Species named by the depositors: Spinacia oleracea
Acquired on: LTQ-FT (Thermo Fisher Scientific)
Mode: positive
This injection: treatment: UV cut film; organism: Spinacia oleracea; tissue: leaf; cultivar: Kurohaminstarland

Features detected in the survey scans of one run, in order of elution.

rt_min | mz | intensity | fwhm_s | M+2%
27.11 | 610.213 | 8.5e3 | 50 | -
27.14 | 552.860 | 1.1e4 | 17 | -
27.17 | 1252.599 | 1.1e4 | 8 | -
27.17 | 394.917 | 9.1e3 | 16 | -
27.20 | 1103.108 | 1.8e4 | 9 | -
27.20 | 921.407 | 1.2e4 | 24 | -
27.20 | 1102.856 | 1.0e4 | 8 | -
27.23 | 502.590 | 1.2e4 | 22 | -
27.26 | 616.291 | 1.8e4 | 9 | -
27.26 | 503.338 | 1.4e4 | 11 | -
27.26 | 308.001 | 1.2e4 | 27 | -
27.29 | 935.284 | 1.5e4 | 8 | -
27.29 | 958.475 | 9.2e3 | 9 | -
27.29 | 612.210 | 9.1e3 | 116 | -
27.29 | 1004.258 | 8.2e3 | 8 | -
27.36 | 1123.682 | 2.1e4 | 37 | 34
27.39 | 1139.656 | 1.4e4 | 33 | -
27.39 | 691.041 | 1.2e4 | 6 | -
27.39 | 266.233 | 7.9e3 | 31 | -
27.45 | 1252.600 | 2.6e4 | 11 | -
27.45 | 825.429 | 2.5e4 | 9 | -
27.45 | 614.273 | 1.9e4 | 29 | -
27.45 | 541.282 | 1.8e4 | 58 | -
27.45 | 957.473 | 1.8e4 | 11 | -
27.45 | 1105.659 | 1.2e4 | 21 | -
27.45 | 1382.057 | 1.2e4 | 13 | -
27.45 | 460.705 | 1.0e4 | 17 | -
27.45 | 425.267 | 9.9e3 | 29 | -
27.45 | 1253.576 | 9.8e3 | 9 | -
27.48 | 236.184 | 2.4e4 | 12 | -
27.48 | 1088.247 | 2.2e4 | 18 | -
27.48 | 1087.410 | 1.9e4 | 16 | -
27.48 | 1109.149 | 9.1e3 | 9 | -
27.48 | 1088.575 | 8.6e3 | 11 | -
27.51 | 933.070 | 2.8e4 | 12 | -
27.51 | 816.060 | 1.1e4 | 14 | -
27.51 | 816.185 | 8.6e3 | 14 | -
27.51 | 939.351 | 8.1e3 | 10 | -
27.54 | 614.246 | 2.1e4 | 5 | -
27.54 | 691.024 | 2.0e4 | 5 | -
27.54 | 825.392 | 1.8e4 | 17 | -
27.54 | 502.567 | 1.4e4 | 12 | -
27.54 | 460.688 | 1.3e4 | 10 | -
27.54 | 932.066 | 1.2e4 | 12 | -
27.54 | 1007.081 | 1.1e4 | 8 | -
27.54 | 818.915 | 8.6e3 | 16 | -
27.56 | 933.354 | 1.1e4 | 15 | -
27.59 | 614.261 | 1.7e4 | 38 | -
27.59 | 552.836 | 1.2e4 | 27 | -
27.59 | 394.881 | 9.1e3 | 24 | -
27.59 | 502.578 | 8.9e3 | 28 | -
27.59 | 521.073 | 7.9e3 | 13 | -
27.62 | 260.550 | 2.4e4 | 10 | -
27.62 | 614.278 | 2.3e4 | 13 | -
27.62 | 552.851 | 2.1e4 | 22 | -
27.62 | 520.588 | 1.8e4 | 9 | -
27.62 | 1382.084 | 1.6e4 | 19 | -
27.62 | 309.998 | 1.1e4 | 10 | -
27.62 | 261.048 | 1.1e4 | 12 | -
27.62 | 345.061 | 1.0e4 | 9 | -
27.62 | 614.295 | 9.0e3 | 13 | -
27.62 | 368.572 | 9.0e3 | 14 | -
27.62 | 345.536 | 8.2e3 | 12 | -
27.62 | 691.082 | 8.2e3 | 17 | -
27.62 | 173.698 | 7.9e3 | 9 | -
27.65 | 1129.371 | 2.3e4 | 15 | 29
27.65 | 789.770 | 1.9e4 | 45 | -
27.65 | 394.894 | 1.7e4 | 34 | -
27.65 | 502.592 | 1.5e4 | 28 | -
27.65 | 425.271 | 1.4e4 | 34 | -
27.65 | 1070.460 | 1.4e4 | 13 | -
27.65 | 460.710 | 1.4e4 | 9 | -
27.65 | 308.001 | 1.4e4 | 10 | -
27.65 | 368.569 | 1.1e4 | 23 | -
27.65 | 1006.652 | 8.2e3 | 10 | -
27.67 | 691.065 | 2.4e4 | 22 | -
27.67 | 789.786 | 1.9e4 | 22 | -
27.67 | 394.899 | 1.7e4 | 10 | -
27.67 | 502.598 | 1.5e4 | 20 | -
27.67 | 1105.682 | 1.4e4 | 17 | -
27.67 | 921.409 | 1.3e4 | 26 | -
27.67 | 809.398 | 9.1e3 | 22 | -
27.70 | 425.275 | 1.4e4 | 10 | -
27.70 | 460.715 | 1.3e4 | 9 | -
27.70 | 368.576 | 1.1e4 | 17 | -
27.73 | 614.285 | 2.2e4 | 18 | -
27.73 | 552.858 | 1.9e4 | 18 | -
27.73 | 839.408 | 1.0e4 | 7 | -
27.76 | 1120.558 | 2.7e4 | 9 | -
27.76 | 394.903 | 1.4e4 | 19 | -
27.76 | 425.280 | 1.3e4 | 15 | -
27.76 | 1233.559 | 1.3e4 | 14 | -
27.76 | 460.720 | 1.1e4 | 21 | -
27.76 | 839.372 | 9.0e3 | 32 | -
27.79 | 460.703 | 1.1e4 | 7 | -
27.79 | 667.151 | 1.1e4 | 7 | -
27.82 | 691.046 | 2.0e4 | 13 | -
27.82 | 309.998 | 1.1e4 | 28 | -
27.85 | 825.429 | 1.5e4 | 13 | -
27.85 | 266.233 | 7.9e3 | 34 | -
27.88 | 503.338 | 2.6e4 | 11 | -
27.88 | 1089.515 | 2.3e4 | 8 | -
27.88 | 552.833 | 2.1e4 | 28 | -
27.88 | 617.784 | 1.8e4 | 8 | -
27.88 | 789.757 | 1.8e4 | 31 | -
27.88 | 394.884 | 1.4e4 | 15 | -
27.88 | 425.258 | 1.4e4 | 15 | -
27.88 | 502.577 | 1.3e4 | 45 | -
27.88 | 921.379 | 1.3e4 | 37 | -
27.88 | 460.696 | 1.2e4 | 17 | -
27.88 | 411.873 | 8.1e3 | 8 | -
27.88 | 325.200 | 7.9e3 | 12 | -
27.92 | 236.184 | 2.3e4 | 15 | -
27.92 | 691.039 | 2.2e4 | 30 | -
27.92 | 381.036 | 1.2e4 | 94 | -
27.92 | 368.558 | 9.8e3 | 26 | -
27.92 | 382.030 | 8.4e3 | 50 | -
27.95 | 616.291 | 2.2e4 | 10 | -
27.95 | 932.779 | 1.2e4 | 10 | -
27.95 | 308.001 | 1.1e4 | 17 | -
28.01 | 236.184 | 2.0e4 | 48 | -
28.01 | 998.257 | 1.8e4 | 7 | -
28.01 | 932.784 | 7.9e3 | 11 | -
28.04 | 552.841 | 1.6e4 | 15 | -
28.07 | 600.296 | 2.9e4 | 13 | -
28.07 | 861.510 | 1.8e4 | 9 | -
28.07 | 691.022 | 8.3e3 | 15 | -
28.10 | 971.489 | 2.2e4 | 9 | -
28.10 | 394.887 | 1.3e4 | 15 | -
28.10 | 661.360 | 1.2e4 | 9 | -
28.10 | 425.262 | 1.1e4 | 24 | -
28.10 | 1121.526 | 1.1e4 | 7 | -
28.10 | 610.212 | 9.0e3 | 40 | -
28.13 | 460.697 | 9.2e3 | 13 | -
28.20 | 913.481 | 1.2e4 | 9 | -
28.20 | 812.420 | 1.2e4 | 52 | -
28.23 | 1075.532 | 1.2e4 | 7 | -
28.23 | 781.439 | 1.0e4 | 9 | -
28.23 | 921.397 | 9.5e3 | 11 | -
28.25 | 1307.593 | 2.1e4 | 9 | -
28.28 | 614.281 | 1.4e4 | 16 | -
28.28 | 818.912 | 9.2e3 | 17 | -
28.28 | 425.274 | 8.4e3 | 18 | -
28.31 | 691.074 | 1.4e4 | 12 | -
28.31 | 309.998 | 1.0e4 | 9 | -
28.31 | 551.854 | 9.5e3 | 37 | -
28.31 | 1105.702 | 8.1e3 | 12 | -
28.34 | 541.282 | 1.8e4 | 55 | -
28.34 | 1139.656 | 1.4e4 | 22 | -
28.40 | 614.254 | 2.0e4 | 17 | -
28.40 | 425.257 | 1.2e4 | 41 | -
28.43 | 394.884 | 1.4e4 | 35 | -
28.43 | 1113.374 | 1.1e4 | 6 | -
28.43 | 810.792 | 9.6e3 | 19 | -
28.48 | 552.815 | 9.7e3 | 6 | -
28.48 | 614.235 | 9.2e3 | 8 | -
28.48 | 691.010 | 8.8e3 | 12 | -
28.48 | 810.624 | 8.1e3 | 20 | -
28.48 | 382.030 | 8.0e3 | 24 | -
28.50 | 823.377 | 2.5e4 | 22 | 18
28.50 | 309.998 | 1.1e4 | 13 | -
28.50 | 368.555 | 8.3e3 | 22 | -
28.53 | 1069.160 | 2.7e4 | 9 | -
28.53 | 308.001 | 1.2e4 | 37 | -
28.53 | 691.067 | 1.0e4 | 9 | -
28.53 | 502.600 | 1.0e4 | 8 | -
28.53 | 359.077 | 1.0e4 | 10 | -
28.53 | 535.079 | 9.7e3 | 7 | -
28.56 | 236.184 | 2.3e4 | 32 | -
28.56 | 267.558 | 2.2e4 | 9 | -
28.56 | 691.054 | 2.0e4 | 12 | -
28.56 | 534.603 | 1.9e4 | 9 | -
28.56 | 789.774 | 1.7e4 | 12 | -
28.56 | 552.846 | 1.7e4 | 15 | -
28.56 | 552.854 | 1.5e4 | 13 | -
28.56 | 1077.467 | 1.4e4 | 12 | -
28.56 | 1105.666 | 1.4e4 | 12 | -
28.56 | 394.890 | 1.4e4 | 17 | -
28.56 | 921.397 | 1.3e4 | 9 | -
28.56 | 394.894 | 1.3e4 | 15 | -
28.56 | 460.707 | 1.2e4 | 17 | -
28.56 | 502.593 | 1.1e4 | 12 | -
28.56 | 268.056 | 1.1e4 | 9 | -
28.56 | 460.712 | 1.0e4 | 9 | -
28.56 | 368.571 | 9.5e3 | 15 | -
28.59 | 535.088 | 8.3e3 | 15 | -
28.62 | 614.275 | 2.0e4 | 15 | -
28.62 | 425.269 | 1.2e4 | 15 | -
28.62 | 593.115 | 9.5e3 | 8 | -
28.62 | 368.565 | 9.1e3 | 44 | -
28.65 | 502.587 | 1.3e4 | 25 | -
28.68 | 309.998 | 1.1e4 | 22 | -
28.70 | 789.757 | 1.6e4 | 35 | -
28.76 | 921.353 | 1.1e4 | 15 | -
28.79 | 460.695 | 9.8e3 | 27 | -
28.82 | 809.397 | 1.4e4 | 19 | -
28.82 | 308.001 | 1.1e4 | 22 | -
28.82 | 304.640 | 8.5e3 | 101 | -
28.82 | 541.614 | 8.3e3 | 53 | -
28.84 | 691.013 | 1.9e4 | 9 | -
28.84 | 1009.576 | 1.6e4 | 9 | -
28.84 | 552.814 | 1.4e4 | 7 | -
28.84 | 789.727 | 1.4e4 | 7 | -
28.84 | 394.871 | 1.2e4 | 7 | -
28.84 | 1009.910 | 1.1e4 | 7 | -
28.84 | 502.560 | 1.1e4 | 7 | -
28.84 | 1105.613 | 1.1e4 | 10 | -
28.84 | 425.245 | 1.1e4 | 7 | -
28.84 | 1008.904 | 9.7e3 | 7 | -
28.87 | 971.452 | 1.8e4 | 22 | -
28.87 | 1204.629 | 1.0e4 | 7 | -
28.87 | 1204.376 | 8.4e3 | 7 | -
28.90 | 691.024 | 1.7e4 | 26 | -
28.90 | 552.822 | 1.4e4 | 7 | -
28.90 | 344.150 | 1.2e4 | 7 | -
28.90 | 425.250 | 9.5e3 | 18 | -
28.90 | 1201.694 | 9.3e3 | 11 | -
28.90 | 460.688 | 8.7e3 | 17 | -
28.93 | 839.369 | 1.6e4 | 7 | -
28.93 | 921.377 | 1.2e4 | 35 | -
28.96 | 350.117 | 2.4e4 | 49 | -
28.96 | 502.579 | 1.3e4 | 19 | -
28.96 | 810.793 | 9.6e3 | 25 | -
28.99 | 691.041 | 2.1e4 | 37 | -
28.99 | 614.263 | 2.1e4 | 36 | -
28.99 | 1042.897 | 1.4e4 | 5 | -
28.99 | 1426.652 | 1.3e4 | 5 | -
28.99 | 808.264 | 8.5e3 | 25 | -
28.99 | 269.802 | 8.1e3 | 54 | -
29.02 | 692.824 | 2.1e4 | 14 | -
29.02 | 692.537 | 1.7e4 | 21 | -
29.02 | 394.891 | 1.2e4 | 29 | -
29.02 | 1211.186 | 1.1e4 | 13 | -
29.02 | 539.596 | 9.9e3 | 65 | -
29.02 | 502.588 | 9.4e3 | 14 | -
29.02 | 692.393 | 9.2e3 | 9 | -
29.02 | 816.122 | 9.0e3 | 16 | -
29.02 | 1043.229 | 8.9e3 | 7 | -
29.02 | 359.733 | 8.7e3 | 48 | -
29.02 | 969.508 | 8.1e3 | 11 | -
29.02 | 269.800 | 7.9e3 | 53 | -
29.02 | 269.802 | 7.9e3 | 70 | -
29.05 | 692.680 | 2.7e4 | 18 | -
29.05 | 614.286 | 2.0e4 | 7 | -
29.05 | 308.001 | 1.5e4 | 11 | -
29.05 | 460.716 | 1.0e4 | 20 | -
29.05 | 1211.938 | 1.0e4 | 21 | -
29.05 | 359.730 | 8.9e3 | 32 | -
29.08 | 1211.435 | 1.6e4 | 13 | -
29.11 | 1307.595 | 2.9e4 | 9 | -
29.11 | 552.836 | 1.9e4 | 40 | -
29.11 | 425.262 | 1.4e4 | 38 | -
29.11 | 394.886 | 1.4e4 | 18 | -
29.11 | 460.698 | 1.3e4 | 18 | -
29.11 | 815.788 | 1.2e4 | 16 | -
29.11 | 502.578 | 1.1e4 | 9 | -
29.11 | 815.956 | 1.1e4 | 18 | -
29.11 | 368.559 | 1.0e4 | 7 | -
29.11 | 359.736 | 9.9e3 | 73 | -
29.11 | 1132.743 | 9.5e3 | 14 | -
29.11 | 810.619 | 8.3e3 | 16 | -
29.11 | 625.277 | 8.2e3 | 88 | -
29.11 | 807.763 | 8.0e3 | 21 | -
29.14 | 852.472 | 9.5e3 | 22 | -
29.17 | 692.966 | 1.8e4 | 25 | -
29.17 | 724.124 | 1.0e4 | 14 | -
29.20 | 1013.374 | 2.8e4 | 18 | -
29.20 | 614.275 | 1.8e4 | 13 | -
29.20 | 552.848 | 1.5e4 | 20 | -
29.20 | 723.838 | 1.2e4 | 13 | -
29.20 | 394.896 | 1.2e4 | 22 | -
29.20 | 723.695 | 1.0e4 | 9 | -
29.20 | 368.566 | 8.0e3 | 36 | -
29.23 | 691.056 | 1.9e4 | 16 | -
29.23 | 789.774 | 1.6e4 | 20 | -
29.23 | 425.269 | 1.1e4 | 13 | -
29.23 | 460.709 | 1.0e4 | 11 | -
29.26 | 691.070 | 1.6e4 | 13 | -
29.26 | 552.858 | 1.1e4 | 13 | -
29.26 | 1059.542 | 1.1e4 | 7 | -
29.26 | 439.358 | 1.1e4 | 7 | -
29.26 | 394.901 | 1.0e4 | 15 | -
29.26 | 723.980 | 9.7e3 | 18 | -
29.26 | 425.275 | 9.6e3 | 9 | -
29.26 | 1277.583 | 9.5e3 | 25 | -
29.26 | 502.605 | 8.9e3 | 11 | -
29.26 | 425.279 | 8.7e3 | 15 | -
29.26 | 541.617 | 8.0e3 | 41 | -
29.29 | 1012.771 | 2.7e4 | 25 | -
29.29 | 1013.573 | 2.3e4 | 16 | -
29.29 | 897.487 | 1.6e4 | 9 | -
29.29 | 1076.567 | 1.6e4 | 9 | -
29.29 | 1012.572 | 1.2e4 | 14 | -
29.29 | 502.591 | 1.1e4 | 18 | -
29.29 | 368.575 | 7.9e3 | 16 | -
29.32 | 541.282 | 1.8e4 | 34 | -
29.35 | 614.286 | 1.6e4 | 11 | -
29.35 | 552.861 | 1.3e4 | 9 | -
29.35 | 502.598 | 9.4e3 | 15 | -
29.38 | 394.886 | 1.1e4 | 16 | -
29.38 | 382.030 | 8.4e3 | 39 | -
29.38 | 460.700 | 8.2e3 | 29 | -
29.41 | 378.030 | 8.1e3 | 47 | -
29.47 | 691.045 | 1.6e4 | 16 | -
29.47 | 614.264 | 1.4e4 | 34 | -
29.47 | 552.839 | 1.2e4 | 34 | -
29.47 | 839.409 | 1.2e4 | 7 | -
29.50 | 1133.998 | 1.1e4 | 7 | -
29.53 | 607.131 | 2.3e4 | 9 | -
29.53 | 812.422 | 1.2e4 | 50 | -
29.53 | 1105.634 | 9.4e3 | 16 | -
29.56 | 236.184 | 2.3e4 | 22 | -
29.56 | 614.242 | 1.6e4 | 7 | -
29.56 | 691.019 | 1.6e4 | 7 | -
29.56 | 789.731 | 1.3e4 | 7 | -
29.56 | 394.876 | 1.2e4 | 9 | -
29.56 | 551.854 | 1.1e4 | 86 | -
29.56 | 502.565 | 9.5e3 | 5 | -
29.59 | 789.746 | 1.2e4 | 34 | -
29.62 | 309.998 | 1.2e4 | 27 | -
29.65 | 308.001 | 1.2e4 | 43 | -
29.65 | 460.693 | 8.8e3 | 32 | -
29.74 | 614.237 | 1.7e4 | 18 | -
29.74 | 394.873 | 1.2e4 | 30 | -
29.74 | 1382.001 | 1.1e4 | 34 | -
29.74 | 425.246 | 1.1e4 | 16 | -
29.74 | 460.681 | 1.0e4 | 14 | -
29.86 | 691.007 | 1.3e4 | 11 | -
29.86 | 552.813 | 1.1e4 | 11 | -
29.86 | 236.183 | 1.0e4 | 11 | -
29.89 | 236.184 | 2.2e4 | 32 | -
29.89 | 382.030 | 8.2e3 | 16 | -
29.95 | 460.686 | 9.9e3 | 30 | -
29.95 | 541.617 | 9.5e3 | 18 | -
30.01 | 611.288 | 2.2e4 | 263 | -
30.01 | 691.021 | 1.8e4 | 23 | -
30.01 | 614.245 | 1.7e4 | 27 | -
30.01 | 552.821 | 1.5e4 | 27 | -
30.01 | 789.733 | 1.4e4 | 23 | -
30.01 | 502.567 | 1.1e4 | 29 | -
30.04 | 541.282 | 2.1e4 | 48 | -
30.04 | 1044.767 | 1.9e4 | 18 | -
30.04 | 812.418 | 1.4e4 | 100 | -
30.04 | 425.250 | 1.1e4 | 29 | -
30.07 | 1045.368 | 2.3e4 | 16 | -
30.07 | 1045.568 | 1.6e4 | 20 | -
30.07 | 381.036 | 1.2e4 | 104 | -
30.10 | 1044.966 | 2.8e4 | 16 | -
30.10 | 691.005 | 2.0e4 | 9 | -
30.10 | 614.225 | 1.8e4 | 11 | -
30.10 | 810.388 | 1.6e4 | 504 | -
30.10 | 552.804 | 1.6e4 | 7 | -
30.10 | 789.716 | 1.4e4 | 9 | -
30.10 | 809.397 | 1.3e4 | 18 | -
30.10 | 394.862 | 1.2e4 | 9 | -
30.10 | 502.554 | 1.1e4 | 12 | -
30.10 | 308.001 | 1.1e4 | 16 | -
30.10 | 1044.567 | 1.1e4 | 9 | -
30.10 | 425.236 | 1.1e4 | 7 | -
30.10 | 679.299 | 1.0e4 | 9 | -
30.10 | 460.672 | 9.6e3 | 9 | -
30.10 | 871.139 | 9.5e3 | 16 | -
30.13 | 649.396 | 1.3e4 | 7 | -
30.13 | 1045.769 | 1.1e4 | 14 | -
30.13 | 460.680 | 9.5e3 | 23 | -
30.16 | 1155.845 | 2.1e4 | 9 | -
30.16 | 349.578 | 1.7e4 | 9 | -
30.16 | 1397.309 | 1.4e4 | 7 | -
30.16 | 921.357 | 1.2e4 | 39 | -
30.16 | 233.057 | 1.1e4 | 9 | -
30.19 | 311.222 | 1.5e4 | 9 | -
30.19 | 974.531 | 1.3e4 | 7 | -
30.19 | 394.887 | 1.2e4 | 14 | -
30.19 | 425.262 | 1.1e4 | 9 | -
30.19 | 501.146 | 1.0e4 | 7 | -
30.19 | 346.259 | 8.8e3 | 7 | -
30.19 | 1307.434 | 8.4e3 | 9 | -
30.22 | 614.256 | 1.7e4 | 16 | -
30.22 | 552.831 | 1.6e4 | 21 | -
30.22 | 789.746 | 1.4e4 | 9 | -
30.22 | 502.576 | 1.2e4 | 20 | -
30.22 | 460.695 | 9.5e3 | 23 | -
30.22 | 368.556 | 8.8e3 | 25 | -
30.28 | 309.998 | 1.2e4 | 32 | -
30.28 | 394.867 | 1.1e4 | 20 | -
30.28 | 425.239 | 8.0e3 | 11 | -
30.28 | 460.674 | 8.0e3 | 13 | -
30.31 | 236.184 | 2.2e4 | 18 | -
30.31 | 614.233 | 1.7e4 | 11 | -
30.31 | 552.812 | 1.4e4 | 13 | -
30.34 | 541.282 | 1.9e4 | 25 | -
30.34 | 382.030 | 8.1e3 | 52 | -
30.37 | 691.012 | 1.7e4 | 13 | -
30.37 | 789.729 | 1.3e4 | 18 | -
30.37 | 425.244 | 1.1e4 | 11 | -
30.37 | 502.557 | 9.5e3 | 14 | -
30.40 | 818.915 | 9.8e3 | 20 | -
30.43 | 350.117 | 2.6e4 | 87 | -
30.43 | 236.184 | 2.2e4 | 13 | -
30.43 | 614.247 | 1.9e4 | 11 | -
